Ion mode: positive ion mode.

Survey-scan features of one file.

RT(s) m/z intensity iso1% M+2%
386 518.760 9.8e3 - -
386 725.556 7.7e3 38 -
386 481.930 7.3e3 - -
386 502.519 4.5e3 - -
386 510.773 4.3e3 - -
386 645.281 3.9e3 - -
387 308.294 1.9e4 22 -
387 322.631 1.6e4 35 -
387 539.279 1.1e4 58 -
387 544.759 8.0e3 - -
387 959.607 7.8e3 53 -
387 419.254 5.9e3 - -
387 531.287 5.5e3 - -
387 644.264 5.4e3 - -
387 778.927 5.2e3 83 -
387 331.123 4.6e3 - -
387 321.208 4.2e3 - -
387 489.775 3.8e3 - -
387 331.622 3.8e3 - -
387 623.297 1.2e4 29 -
387 512.318 1.2e4 72 -
387 422.305 7.0e3 - -
387 314.642 7.0e3 40 -
387 479.780 5.9e3 - -
387 497.249 1.8e4 46 -
387 422.300 7.1e3 - -
387 590.331 7.1e3 44 -
387 372.347 6.6e3 - -
387 271.650 5.4e3 - -
387 749.946 4.0e3 65 -
388 470.291 1.1e4 66 -
388 528.363 8.7e3 - -
388 757.918 8.5e3 101 -
388 939.564 6.7e3 48 30
388 552.318 5.0e3 63 -
388 912.495 4.8e3 - -
388 239.636 2.0e4 - -
388 184.072 1.9e4 - -
388 289.658 1.9e4 30 -
388 917.596 1.2e4 39 -
388 426.731 9.8e3 - -
388 533.842 7.9e3 - -
388 715.896 7.5e3 75 -
388 802.002 6.7e3 83 -
388 290.638 5.9e3 - -
388 550.319 4.0e3 - -
388 288.642 3.9e3 - -
388 625.454 2.0e4 - -
388 524.157 1.9e4 - -
388 510.288 1.1e4 27 -
388 518.773 1.1e4 - -
388 435.226 9.9e3 30 -
388 282.652 8.7e3 - -
388 660.527 8.5e3 41 -
388 526.887 8.5e3 - -
388 507.285 8.2e3 - -
388 509.287 7.9e3 35 -
388 981.611 7.8e3 67 36
388 759.971 5.7e3 - -
388 499.530 5.4e3 - -
388 501.298 5.2e3 56 -
388 492.812 4.8e3 - -
388 159.946 4.4e3 - -
388 936.525 3.8e3 - -
389 364.260 3.1e4 17 -
389 736.917 2.1e4 74 -
389 508.286 1.4e4 44 -
389 395.255 1.3e4 23 20
389 442.535 1.2e4 - -
389 477.778 1.1e4 - -
389 728.931 8.9e3 86 -
389 956.063 7.7e3 - -
389 770.960 6.3e3 94 -
389 914.036 6.1e3 - -
389 998.091 5.5e3 - -
389 521.831 5.5e3 - -
389 947.573 4.4e3 109 -
389 990.096 3.9e3 66 -
389 474.228 3.0e4 - -
389 438.893 2.0e4 - -
389 482.582 1.9e4 - -
389 476.747 1.8e4 - -
389 460.500 1.8e4 - -
389 870.490 1.7e4 36 13
389 441.047 1.7e4 - -
389 694.890 1.7e4 64 -
389 449.783 1.6e4 15 -
389 897.555 1.5e4 57 29
389 451.212 1.3e4 - -
389 441.193 9.4e3 - -
389 660.535 9.2e3 38 -
389 852.481 9.1e3 35 -
389 415.193 6.6e3 - -
389 240.622 6.5e3 - -
389 931.502 6.5e3 66 71
389 709.958 5.7e3 89 -
389 919.554 5.5e3 - -
389 345.166 5.4e3 44 -
389 675.914 4.8e3 73 -
389 895.062 4.3e3 - -
